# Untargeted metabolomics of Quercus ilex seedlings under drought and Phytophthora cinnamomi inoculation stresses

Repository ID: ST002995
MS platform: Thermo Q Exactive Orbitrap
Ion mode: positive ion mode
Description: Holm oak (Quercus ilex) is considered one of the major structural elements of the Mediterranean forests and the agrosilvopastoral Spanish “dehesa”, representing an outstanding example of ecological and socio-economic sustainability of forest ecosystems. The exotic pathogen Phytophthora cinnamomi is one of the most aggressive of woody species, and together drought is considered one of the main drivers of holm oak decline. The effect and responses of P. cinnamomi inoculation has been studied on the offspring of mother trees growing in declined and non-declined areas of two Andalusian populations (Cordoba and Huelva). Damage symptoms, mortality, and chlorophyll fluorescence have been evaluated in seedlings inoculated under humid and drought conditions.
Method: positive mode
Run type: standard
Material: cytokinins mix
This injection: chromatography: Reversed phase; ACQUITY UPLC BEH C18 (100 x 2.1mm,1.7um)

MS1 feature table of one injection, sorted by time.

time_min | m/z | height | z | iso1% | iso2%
4.31 | 130.0861 | 1.3e5 | - | - | -
4.31 | 148.0018 | 1.1e5 | - | - | -
4.31 | 100.0755 | 1.0e5 | - | - | -
4.32 | 88.9682 | 3.2e5 | - | - | -
4.32 | 107.0281 | 2.6e5 | - | - | -
4.32 | 181.0017 | 2.5e5 | - | - | -
4.32 | 127.0750 | 2.4e5 | - | - | -
4.32 | 153.0071 | 2.1e5 | - | - | -
4.32 | 133.0492 | 1.8e5 | - | - | -
4.32 | 106.9635 | 1.7e5 | - | - | -
4.32 | 182.9021 | 1.6e5 | - | - | -
4.32 | 116.1068 | 1.6e5 | - | - | -
4.32 | 436.3415 | 1.5e5 | - | - | -
4.32 | 245.1282 | 1.3e5 | - | - | -
4.32 | 147.0438 | 1.3e5 | - | - | -
4.32 | 182.9905 | 1.2e5 | - | - | -
4.32 | 131.9952 | 9.9e4 | - | - | -
4.32 | 122.0598 | 9.8e4 | - | - | -
4.32 | 114.0548 | 8.6e4 | - | - | -
4.33 | 171.0331 | 7.2e5 | - | - | -
4.33 | 336.1659 | 3.9e5 | - | - | -
4.33 | 107.9714 | 1.9e5 | - | - | -
4.33 | 232.9352 | 1.8e5 | - | - | -
4.33 | 272.1853 | 1.8e5 | - | - | -
4.33 | 218.1030 | 1.4e5 | - | - | -
4.33 | 158.0809 | 1.2e5 | - | - | -
4.33 | 298.9603 | 1.1e5 | - | - | -
4.33 | 160.0127 | 1.1e5 | - | - | -
4.35 | 338.1817 | 1.6e5 | - | - | -
4.36 | 216.9790 | 1.2e5 | - | - | -
4.36 | 144.0322 | 1.1e5 | - | - | -
4.36 | 173.1170 | 9.9e4 | - | - | -
4.36 | 149.0181 | 8.3e4 | - | - | -
4.38 | 111.0803 | 2.4e5 | - | - | -
4.38 | 193.0831 | 2.0e5 | - | - | -
4.38 | 118.9817 | 1.2e5 | - | - | -
4.38 | 167.0705 | 7.7e4 | - | - | -
4.39 | 284.9066 | 1.0e5 | - | - | -
4.40 | 125.0595 | 2.9e5 | - | - | -
4.40 | 111.0551 | 1.1e5 | - | - | -
4.42 | 163.9707 | 1.9e5 | - | - | -
4.42 | 116.9898 | 1.5e5 | - | - | -
4.42 | 190.9884 | 1.5e5 | - | - | -
4.43 | 171.0986 | 8.5e5 | - | - | -
4.43 | 149.0230 | 3.0e5 | - | - | -
4.43 | 220.0601 | 1.3e5 | - | - | -
4.43 | 231.0471 | 9.7e4 | - | - | -
4.43 | 164.0339 | 9.3e4 | - | - | -
4.43 | 158.0267 | 9.1e4 | - | - | -
4.46 | 72.9368 | 1.3e5 | - | - | -
4.46 | 161.0442 | 9.7e4 | - | - | -
4.47 | 130.9649 | 7.9e5 | - | - | -
4.48 | 202.1084 | 1.3e6 | 1 | 10 | -
4.48 | 192.1240 | 6.7e5 | - | - | -
4.48 | 126.0420 | 1.2e5 | - | - | -
4.50 | 327.2009 | 7.7e5 | 1 | 14 | -
4.50 | 372.2586 | 4.1e5 | - | - | -
4.50 | 363.1620 | 2.5e5 | - | - | -
4.50 | 358.2066 | 2.0e5 | - | - | -
4.50 | 377.1411 | 1.7e5 | - | - | -
4.50 | 372.1860 | 1.3e5 | - | - | -
4.50 | 151.0075 | 1.2e5 | - | - | -
4.50 | 318.1907 | 9.1e4 | - | - | -
4.50 | 148.0966 | 9.0e4 | - | - | -
4.50 | 196.9608 | 8.5e4 | - | - | -
4.51 | 183.1016 | 2.9e5 | - | - | -
4.51 | 430.8614 | 1.1e5 | - | - | -
4.51 | 132.1017 | 9.8e4 | - | - | -
4.51 | 230.9350 | 8.7e4 | - | - | -
4.52 | 221.1221 | 1.1e5 | - | - | -
4.52 | 121.0282 | 9.4e4 | - | - | -
4.54 | 98.9871 | 1.7e5 | - | - | -
4.54 | 210.1122 | 1.1e5 | - | - | -
4.54 | 113.0707 | 8.7e4 | - | - | -
4.55 | 174.0285 | 4.9e5 | - | - | -
4.55 | 127.0751 | 3.0e5 | - | - | -
4.55 | 222.1122 | 2.0e5 | - | - | -
4.55 | 265.0228 | 1.0e5 | - | - | -
4.55 | 149.0179 | 9.5e4 | - | - | -
4.55 | 107.0701 | 7.8e4 | - | - | -
4.55 | 214.9878 | 7.5e4 | - | - | -
4.58 | 183.0264 | 9.6e4 | - | - | -
4.59 | 234.1345 | 4.3e5 | - | - | -
4.59 | 169.0496 | 2.3e5 | - | - | -
4.59 | 165.0880 | 1.6e5 | - | - | -
4.59 | 346.8908 | 1.2e5 | - | - | -
4.59 | 133.9725 | 1.0e5 | - | - | -
4.59 | 267.1198 | 1.0e5 | - | - | -
4.59 | 250.9563 | 8.7e4 | - | - | -
4.61 | 85.0646 | 2.3e5 | - | - | -
4.61 | 118.9423 | 9.2e4 | - | - | -
4.61 | 103.1308 | 8.9e4 | - | - | -
4.62 | 101.9395 | 9.4e4 | - | - | -
4.62 | 102.0548 | 8.1e4 | - | - | -
4.63 | 128.1068 | 3.2e5 | - | - | -
4.63 | 167.0671 | 8.7e4 | - | - | -
4.66 | 190.9890 | 1.2e5 | - | - | -
4.66 | 176.0915 | 8.6e4 | - | - | -
4.66 | 120.0442 | 7.8e4 | - | - | -
4.66 | 182.9908 | 7.6e4 | - | - | -
